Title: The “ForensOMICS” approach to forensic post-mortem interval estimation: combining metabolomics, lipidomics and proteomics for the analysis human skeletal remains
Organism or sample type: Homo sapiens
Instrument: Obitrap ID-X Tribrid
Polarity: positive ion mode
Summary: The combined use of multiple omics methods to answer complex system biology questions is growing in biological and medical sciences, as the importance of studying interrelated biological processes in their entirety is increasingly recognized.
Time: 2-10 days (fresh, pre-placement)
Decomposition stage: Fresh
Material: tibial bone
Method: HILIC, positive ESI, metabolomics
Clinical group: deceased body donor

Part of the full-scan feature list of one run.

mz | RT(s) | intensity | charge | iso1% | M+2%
665.9189 | 373 | 2.1e5 | - | - | -
880.1108 | 373 | 1.6e5 | - | - | -
489.3130 | 373 | 1.3e5 | - | - | -
866.5975 | 373 | 5.7e4 | - | - | -
379.2485 | 374 | 7.6e4 | - | - | -
293.1210 | 375 | 2.1e5 | - | - | -
254.1126 | 375 | 2.1e5 | - | - | -
271.1391 | 375 | 1.8e5 | - | - | -
684.5601 | 375 | 1.4e5 | 1 | 35 | -
419.3150 | 375 | 8.0e4 | - | - | -
600.3809 | 375 | 6.3e4 | - | - | -
528.2761 | 375 | 6.0e4 | - | - | -
184.1437 | 376 | 2.0e5 | - | - | -
258.1439 | 376 | 1.4e5 | - | - | -
187.1546 | 376 | 1.4e5 | - | - | -
261.0893 | 376 | 6.8e4 | - | - | -
155.0533 | 377 | 1.4e5 | - | - | -
272.2071 | 377 | 7.1e4 | - | - | -
173.4601 | 378 | 2.5e5 | - | - | -
115.0861 | 378 | 5.7e4 | - | - | -
680.4770 | 378 | 5.6e4 | - | - | -
213.1338 | 379 | 7.3e4 | - | - | -
524.7070 | 379 | 5.8e4 | - | - | -
190.1179 | 380 | 1.2e5 | - | - | -
165.1016 | 380 | 8.3e4 | - | - | -
598.0835 | 380 | 7.8e4 | - | - | -
158.0554 | 380 | 6.7e4 | - | - | -
242.1126 | 380 | 6.5e4 | - | - | -
755.5285 | 380 | 4.1e5 | - | - | -
665.4172 | 380 | 3.8e5 | - | - | -
552.3502 | 380 | 3.5e5 | - | - | -
581.7006 | 380 | 3.5e5 | 3 | 54 | -
753.4691 | 380 | 3.4e5 | 2 | 87 | -
731.4564 | 380 | 3.3e5 | 1 | 41 | -
709.4432 | 380 | 3.2e5 | 1 | 53 | -
621.3909 | 380 | 2.8e5 | 2 | 84 | -
643.9058 | 380 | 2.6e5 | 2 | 45 | -
567.3599 | 380 | 2.3e5 | - | - | -
797.4952 | 380 | 2.2e5 | - | - | -
508.6586 | 380 | 2.0e5 | - | - | -
819.5082 | 380 | 1.9e5 | 1 | 42 | -
596.3760 | 380 | 1.9e5 | - | - | -
775.9838 | 380 | 1.9e5 | 2 | 69 | -
599.8796 | 380 | 1.6e5 | - | - | -
611.3860 | 380 | 1.6e5 | - | - | -
583.0739 | 380 | 1.6e5 | - | - | -
863.5337 | 380 | 1.6e5 | 2 | 68 | -
479.3082 | 380 | 1.4e5 | 3 | 51 | -
464.2981 | 380 | 1.4e5 | - | - | -
577.8664 | 380 | 1.4e5 | - | - | -
243.1442 | 380 | 1.3e5 | - | - | -
721.5046 | 380 | 1.3e5 | 1 | 59 | -
438.3779 | 380 | 1.1e5 | - | - | -
445.2872 | 380 | 1.1e5 | 2 | 65 | -
534.3860 | 380 | 9.7e4 | - | - | -
740.4614 | 380 | 9.5e4 | - | - | -
572.9312 | 380 | 9.0e4 | - | - | -
533.8406 | 380 | 8.7e4 | - | - | -
569.0671 | 380 | 7.4e4 | - | - | -
929.5733 | 380 | 7.2e4 | - | - | -
550.9186 | 380 | 7.0e4 | - | - | -
498.2659 | 380 | 6.6e4 | - | - | -
842.5239 | 380 | 6.6e4 | - | - | -
946.1502 | 380 | 6.2e4 | - | - | -
401.7627 | 380 | 6.2e4 | - | - | -
669.7528 | 380 | 5.7e4 | - | - | -
493.6491 | 381 | 2.4e5 | 3 | 87 | -
203.1382 | 381 | 9.6e4 | - | - | -
549.2650 | 382 | 2.1e5 | 1 | 41 | -
125.0704 | 382 | 6.9e4 | - | - | -
640.7362 | 383 | 1.1e5 | - | - | -
129.1017 | 383 | 9.2e4 | - | - | -
555.8534 | 383 | 9.1e4 | - | - | -
434.1998 | 383 | 6.3e4 | - | - | -
201.1226 | 383 | 6.1e4 | - | - | -
524.0024 | 383 | 5.9e4 | - | - | -
709.9449 | 384 | 2.2e5 | - | - | -
160.1074 | 384 | 1.5e5 | - | - | -
688.4329 | 384 | 1.2e5 | - | - | -
670.0877 | 384 | 6.9e4 | - | - | -
569.3030 | 384 | 5.6e4 | - | - | -
523.3340 | 384 | 1.8e5 | - | - | -
160.1326 | 384 | 1.6e5 | - | - | -
173.4614 | 384 | 1.2e5 | - | - | -
413.2136 | 384 | 6.3e4 | - | - | -
731.9580 | 385 | 2.8e5 | 1 | 17 | -
412.2182 | 385 | 1.9e5 | - | - | -
478.9737 | 385 | 1.7e5 | - | - | -
393.2089 | 385 | 1.0e5 | - | - | -
885.5472 | 385 | 1.0e5 | 1 | 63 | -
798.4983 | 385 | 1.0e5 | - | - | -
494.3176 | 385 | 1.0e5 | - | - | -
508.9929 | 385 | 8.8e4 | - | - | -
538.6777 | 385 | 8.7e4 | - | - | -
636.7776 | 385 | 8.7e4 | - | - | -
134.1169 | 385 | 8.7e4 | - | - | -
641.0705 | 385 | 7.3e4 | - | - | -
907.5604 | 385 | 7.0e4 | - | - | -
525.2864 | 385 | 7.0e4 | - | - | -
626.3955 | 385 | 6.9e4 | - | - | -
945.6493 | 385 | 6.0e4 | - | - | -
930.0751 | 385 | 5.6e4 | - | - | -
552.6846 | 386 | 2.0e5 | - | - | -
842.0227 | 386 | 1.3e5 | - | - | -
712.3278 | 386 | 1.3e5 | 1 | 27 | -
553.0191 | 386 | 9.9e4 | - | - | -
464.6328 | 386 | 6.8e4 | 3 | 55 | -
210.1229 | 386 | 5.9e4 | - | - | -
226.1654 | 386 | 5.7e4 | - | - | -
522.9995 | 387 | 2.8e5 | - | - | -
537.6748 | 387 | 2.6e5 | 3 | 89 | -
599.3780 | 387 | 2.4e5 | - | - | -
310.2408 | 387 | 2.2e5 | 1 | 12 | -
567.0254 | 387 | 1.9e5 | - | - | -
199.1182 | 387 | 1.7e5 | - | - | -
467.3000 | 387 | 1.1e5 | - | - | -
423.2743 | 387 | 9.2e4 | - | - | -
597.0451 | 387 | 9.0e4 | - | - | -
611.7202 | 387 | 7.9e4 | - | - | -
354.1763 | 387 | 6.6e4 | - | - | -
655.7463 | 387 | 5.6e4 | - | - | -
350.1427 | 387 | 1.2e5 | - | - | -
428.7975 | 387 | 7.9e4 | - | - | -
328.1605 | 389 | 1.8e5 | 1 | 14 | -
311.1339 | 389 | 1.1e5 | - | - | -
260.1344 | 389 | 5.9e4 | - | - | -
640.4022 | 390 | 1.0e5 | - | - | -
143.0810 | 390 | 7.3e4 | - | - | -
187.1183 | 390 | 6.4e4 | - | - | -
471.2550 | 390 | 6.0e4 | - | - | -
864.5352 | 390 | 5.7e4 | - | - | -
420.1868 | 391 | 6.0e4 | - | - | -
669.7535 | 391 | 5.6e4 | - | - | -
134.0708 | 391 | 1.4e5 | - | - | -
515.2099 | 391 | 1.4e5 | 1 | 28 | -
168.1126 | 392 | 2.9e5 | - | - | -
797.9968 | 392 | 1.9e5 | - | - | -
596.7106 | 392 | 1.6e5 | - | - | -
611.0514 | 392 | 1.5e5 | - | - | -
841.5210 | 392 | 1.4e5 | - | - | -
523.6682 | 392 | 1.2e5 | - | - | -
655.0779 | 392 | 7.0e4 | - | - | -
498.2661 | 392 | 6.2e4 | - | - | -
908.0619 | 392 | 6.1e4 | - | - | -
820.0099 | 393 | 1.4e5 | - | - | -
169.1078 | 393 | 9.5e4 | - | - | -
440.2131 | 393 | 6.1e4 | - | - | -
886.0486 | 393 | 6.6e4 | - | - | -
104.1066 | 394 | 4.1e5 | - | - | -
152.0925 | 394 | 1.1e5 | - | - | -
567.6941 | 394 | 1.0e5 | - | - | -
229.1539 | 394 | 2.6e5 | - | - | -
655.4127 | 395 | 7.9e4 | - | - | -
342.1764 | 395 | 6.5e4 | - | - | -
156.0762 | 396 | 1.4e5 | - | - | -
215.1495 | 396 | 6.2e4 | - | - | -
328.1966 | 396 | 5.9e4 | - | - | -
386.2031 | 398 | 9.9e4 | - | - | -
104.1066 | 399 | 3.9e5 | - | - | -
128.0814 | 399 | 1.7e5 | - | - | -
625.7269 | 399 | 1.3e5 | 3 | 85 | -
134.1171 | 399 | 1.3e5 | - | - | -
341.1813 | 399 | 1.2e5 | - | - | -
467.8017 | 399 | 6.7e4 | - | - | -
372.1873 | 399 | 6.5e4 | - | - | -
189.1228 | 400 | 1.1e5 | - | - | -
261.1549 | 400 | 2.7e5 | 1 | 12 | -
171.0759 | 400 | 1.5e5 | - | - | -
198.0867 | 400 | 1.4e5 | - | - | -
142.0494 | 400 | 9.4e4 | - | - | -
254.0530 | 400 | 8.3e4 | - | - | -
114.0545 | 400 | 7.9e4 | - | - | -
314.1813 | 401 | 3.4e5 | 1 | 12 | -
140.0813 | 401 | 7.4e4 | - | - | -
757.4181 | 402 | 8.9e4 | - | - | -
428.2130 | 403 | 1.4e5 | - | - | -
139.0973 | 403 | 1.0e5 | - | - | -
302.1812 | 403 | 8.9e4 | - | - | -
173.4597 | 404 | 1.3e5 | - | - | -
127.0973 | 404 | 1.4e5 | - | - | -
245.1598 | 405 | 8.2e4 | - | - | -
344.1445 | 405 | 6.0e4 | - | - | -
145.0966 | 405 | 3.6e5 | - | - | -
118.0970 | 405 | 1.4e5 | - | - | -
443.2604 | 405 | 5.6e4 | - | - | -
104.1066 | 406 | 3.6e5 | - | - | -
144.9816 | 406 | 2.9e5 | - | - | -
179.1173 | 406 | 1.8e5 | - | - | -
398.2026 | 406 | 1.6e5 | - | - | -
144.1014 | 406 | 1.0e5 | - | - | -
192.1376 | 406 | 1.0e5 | - | - | -
401.2614 | 406 | 9.4e4 | - | - | -
420.1848 | 406 | 7.8e4 | - | - | -
174.1312 | 406 | 6.0e4 | - | - | -
102.1273 | 406 | 5.9e4 | - | - | -
120.1015 | 406 | 5.6e4 | - | - | -
114.0657 | 407 | 4.0e5 | - | - | -
571.2467 | 407 | 1.6e5 | 1 | 29 | -
201.1591 | 407 | 8.8e4 | - | - | -
126.0657 | 408 | 1.4e5 | - | - | -
734.3098 | 408 | 7.2e4 | 1 | 42 | -
160.1075 | 408 | 1.9e5 | - | - | -
112.0865 | 409 | 5.6e4 | - | - | -
151.0861 | 409 | 2.0e5 | - | - | -
489.8051 | 409 | 2.0e5 | - | - | -
410.7871 | 409 | 1.7e5 | - | - | -
469.7989 | 409 | 1.7e5 | - | - | -
538.2856 | 409 | 1.2e5 | 1 | 32 | -
428.7974 | 409 | 9.9e4 | - | - | -
451.7886 | 409 | 7.0e4 | - | - | -
513.2685 | 409 | 6.2e4 | - | - | -
487.8097 | 409 | 5.8e4 | - | - | -
454.7860 | 409 | 5.7e4 | - | - | -
451.8135 | 409 | 5.6e4 | - | - | -
515.2096 | 411 | 3.1e5 | 1 | 28 | -
537.1914 | 411 | 8.1e4 | - | - | -
173.4595 | 412 | 1.2e5 | - | - | -
172.1326 | 412 | 1.2e5 | - | - | -
258.1915 | 412 | 7.3e4 | - | - | -
613.3286 | 412 | 5.9e4 | - | - | -
524.3725 | 412 | 5.8e4 | - | - | -
412.2182 | 413 | 9.9e4 | - | - | -
214.1543 | 413 | 1.8e5 | - | - | -
313.1495 | 414 | 8.3e4 | - | - | -
213.1338 | 415 | 6.2e4 | - | - | -
157.1078 | 416 | 1.7e5 | - | - | -
226.1178 | 416 | 5.9e4 | - | - | -
188.1275 | 417 | 6.7e4 | - | - | -
258.9283 | 417 | 6.5e4 | - | - | -
444.2555 | 417 | 6.0e4 | - | - | -
288.1656 | 418 | 2.4e5 | - | - | -
203.1019 | 418 | 1.7e5 | - | - | -
399.1978 | 418 | 1.2e5 | - | - | -
140.9587 | 418 | 9.9e4 | - | - | -
382.1715 | 418 | 7.2e4 | - | - | -
565.3600 | 418 | 7.2e4 | - | - | -
327.1653 | 418 | 7.0e4 | - | - | -
666.9201 | 418 | 5.5e4 | - | - | -
173.4588 | 419 | 8.7e4 | - | - | -
223.0931 | 420 | 6.8e4 | - | - | -
262.1640 | 420 | 9.2e4 | - | - | -
483.2549 | 420 | 7.5e4 | - | - | -
126.0545 | 421 | 2.9e5 | - | - | -
190.1432 | 421 | 2.7e5 | 1 | 9 | -
132.1127 | 422 | 1.8e5 | - | - | -
495.2553 | 422 | 5.9e4 | - | - | -
178.1432 | 423 | 3.4e5 | - | - | -
146.1171 | 423 | 2.7e5 | - | - | -
104.1065 | 423 | 2.2e5 | - | - | -
118.0857 | 423 | 2.1e5 | - | - | -
567.6943 | 423 | 9.5e4 | - | - | -
525.2652 | 423 | 9.0e4 | - | - | -
454.2287 | 423 | 8.7e4 | - | - | -
539.3823 | 423 | 6.2e4 | - | - | -
144.0762 | 424 | 1.5e5 | - | - | -
312.1542 | 424 | 9.8e4 | - | - | -
336.1905 | 426 | 5.9e4 | - | - | -
144.9815 | 426 | 2.1e5 | - | - | -
171.1233 | 426 | 8.5e4 | - | - | -
275.1703 | 426 | 8.2e4 | - | - | -
408.7868 | 426 | 5.8e4 | - | - | -
637.1126 | 427 | 6.9e4 | - | - | -
126.0544 | 427 | 2.9e5 | - | - | -
226.1540 | 427 | 2.4e5 | 1 | 13 | -
138.0543 | 427 | 1.2e5 | - | - | -
127.0860 | 427 | 1.2e5 | - | - | -
329.2282 | 427 | 8.5e4 | - | - | -
258.1437 | 427 | 6.6e4 | - | - | -
190.0490 | 429 | 6.5e4 | - | - | -
217.1537 | 429 | 9.6e4 | - | - | -
284.2057 | 429 | 6.5e4 | - | - | -
453.7839 | 430 | 3.3e5 | - | - | -
492.8150 | 430 | 3.1e5 | - | - | -
521.7708 | 430 | 3.0e5 | - | - | -
134.1169 | 430 | 2.3e5 | - | - | -
512.8206 | 430 | 2.1e5 | 1 | 19 | -
369.1762 | 430 | 8.3e4 | - | - | -
659.3120 | 430 | 7.6e4 | 1 | 52 | -
383.1918 | 430 | 6.5e4 | - | - | -
573.2971 | 432 | 7.1e4 | 1 | 29 | -
173.1391 | 432 | 2.9e5 | 1 | 11 | -
425.2136 | 434 | 1.4e5 | 1 | 30 | -
196.1437 | 434 | 1.0e5 | - | - | -
118.0857 | 436 | 2.3e5 | - | - | -
181.0250 | 436 | 1.1e5 | - | - | -
713.3116 | 437 | 4.0e5 | 1 | 35 | 9
346.1824 | 437 | 1.1e5 | - | - | -
658.4763 | 437 | 5.9e4 | - | - | -
270.1074 | 437 | 1.3e5 | - | - | -
173.4599 | 438 | 3.3e5 | - | - | -
309.1157 | 438 | 9.7e4 | - | - | -
287.1339 | 438 | 6.3e4 | - | - | -
496.2501 | 438 | 6.3e4 | - | - | -
312.1543 | 439 | 6.2e4 | - | - | -
150.0768 | 439 | 4.2e5 | - | - | -
330.1647 | 439 | 1.9e5 | - | - | -
346.2762 | 439 | 6.8e4 | - | - | -
270.1915 | 440 | 5.9e4 | - | - | -
126.0544 | 441 | 2.6e5 | - | - | -
595.3079 | 441 | 6.7e4 | - | - | -
141.0765 | 442 | 3.3e5 | - | - | -
572.2306 | 442 | 2.0e5 | 1 | 26 | -
173.1026 | 442 | 8.5e4 | - | - | -
424.2182 | 442 | 7.5e4 | - | - | -
441.2081 | 442 | 8.5e4 | - | - | -
313.1495 | 443 | 9.5e4 | - | - | -
443.2238 | 443 | 8.3e4 | - | - | -
115.0861 | 444 | 1.8e5 | - | - | -
366.2018 | 444 | 7.9e4 | - | - | -
187.1070 | 444 | 6.1e4 | - | - | -
199.1434 | 444 | 9.7e4 | - | - | -
154.0969 | 446 | 2.5e5 | - | - | -
476.2127 | 446 | 9.6e4 | - | - | -
570.2863 | 446 | 7.2e4 | - | - | -
146.1170 | 446 | 6.8e4 | - | - | -
697.4379 | 446 | 6.3e4 | - | - | -
229.1651 | 446 | 5.5e4 | - | - | -
385.2442 | 447 | 7.1e4 | - | - | -
304.1316 | 448 | 5.6e4 | - | - | -
387.2598 | 448 | 1.1e5 | - | - | -
470.8104 | 449 | 4.0e5 | - | - | -
570.7106 | 449 | 2.4e5 | 1 | 21 | -
427.8133 | 449 | 1.5e5 | - | - | -
410.7871 | 449 | 1.2e5 | - | - | -
428.7974 | 449 | 9.1e4 | - | - | -
488.8210 | 449 | 7.9e4 | - | - | -
687.6378 | 449 | 6.2e4 | - | - | -
468.8149 | 449 | 6.2e4 | - | - | -
141.9828 | 449 | 6.1e4 | - | - | -
412.7827 | 449 | 5.6e4 | - | - | -
184.9849 | 449 | 2.6e5 | - | - | -
143.1174 | 449 | 2.1e5 | - | - | -
139.9874 | 449 | 1.6e5 | - | - | -
306.8910 | 449 | 1.3e5 | - | - | -
186.9803 | 449 | 1.1e5 | - | - | -
143.9585 | 449 | 1.0e5 | - | - | -
587.7374 | 449 | 9.4e4 | - | - | -
582.2901 | 449 | 8.2e4 | 1 | 32 | -
483.2550 | 449 | 7.8e4 | - | - | -
161.9690 | 449 | 6.6e4 | - | - | -
308.8865 | 449 | 6.4e4 | - | - | -
123.0548 | 450 | 3.6e5 | - | - | -
270.1915 | 450 | 1.0e5 | - | - | -
215.1383 | 452 | 3.2e5 | 1 | 11 | -
200.1387 | 452 | 1.6e5 | - | - | -
469.2394 | 452 | 6.7e4 | - | - | -
371.2034 | 452 | 5.7e4 | - | - | -
303.8827 | 453 | 3.9e5 | - | - | -
274.1500 | 453 | 1.8e5 | - | - | -
173.4594 | 453 | 1.2e5 | - | - | -
491.2233 | 453 | 5.8e4 | - | - | -
638.6980 | 454 | 8.1e4 | - | - | -
442.2286 | 455 | 5.8e4 | - | - | -
735.2939 | 455 | 5.8e4 | 1 | 40 | -
285.1912 | 456 | 7.0e4 | - | - | -
157.1078 | 457 | 8.9e4 | - | - | -
363.2131 | 458 | 8.4e4 | 1 | 23 | -
509.3331 | 458 | 1.3e5 | 1 | 37 | -
140.0813 | 459 | 8.6e4 | - | - | -
145.1330 | 459 | 7.8e4 | - | - | -
152.0562 | 459 | 2.3e5 | - | - | -
703.3387 | 459 | 6.2e4 | - | - | -
115.0861 | 460 | 3.0e5 | - | - | -
141.9581 | 460 | 1.1e5 | - | - | -
155.0922 | 460 | 1.2e5 | - | - | -
372.2587 | 460 | 9.1e4 | - | - | -
460.3107 | 460 | 6.4e4 | - | - | -
284.1705 | 461 | 1.2e5 | - | - | -
185.1278 | 462 | 3.9e5 | 1 | 10 | -
129.1018 | 462 | 7.1e4 | - | - | -
295.1390 | 462 | 6.6e4 | - | - | -
256.1759 | 462 | 2.8e5 | 1 | 12 | -
296.1230 | 462 | 1.0e5 | - | - | -
541.2718 | 462 | 6.4e4 | - | - | -
329.2286 | 462 | 5.9e4 | - | - | -
498.2181 | 462 | 5.6e4 | - | - | -
429.2445 | 463 | 3.7e5 | 1 | 20 | -
367.1608 | 463 | 2.1e5 | 1 | 21 | -
442.2398 | 463 | 1.3e5 | 1 | 24 | -
126.0545 | 464 | 2.5e5 | 1 | 7 | -
572.2309 | 464 | 1.7e5 | 1 | 25 | -
173.4598 | 464 | 1.0e5 | - | - | -
125.9857 | 464 | 6.5e4 | - | - | -
603.1608 | 464 | 6.3e4 | - | - | -
594.2127 | 464 | 6.3e4 | - | - | -
315.2129 | 465 | 6.2e4 | - | - | -
595.3067 | 465 | 1.0e5 | - | - | -
210.1230 | 466 | 2.4e5 | 1 | 12 | -
297.1912 | 467 | 2.4e5 | 1 | 14 | -
173.4615 | 467 | 1.1e5 | - | - | -
328.1605 | 467 | 1.1e5 | - | - | -
328.2319 | 467 | 9.3e4 | - | - | -
876.6589 | 467 | 8.2e4 | 1 | 29 | -
540.2761 | 467 | 7.7e4 | - | - | -
444.2806 | 467 | 7.4e4 | - | - | -
710.4460 | 467 | 7.1e4 | - | - | -
621.7683 | 467 | 6.6e4 | - | - | -
555.8531 | 467 | 6.4e4 | - | - | -
504.3368 | 467 | 6.0e4 | - | - | -
636.7782 | 467 | 5.8e4 | - | - | -
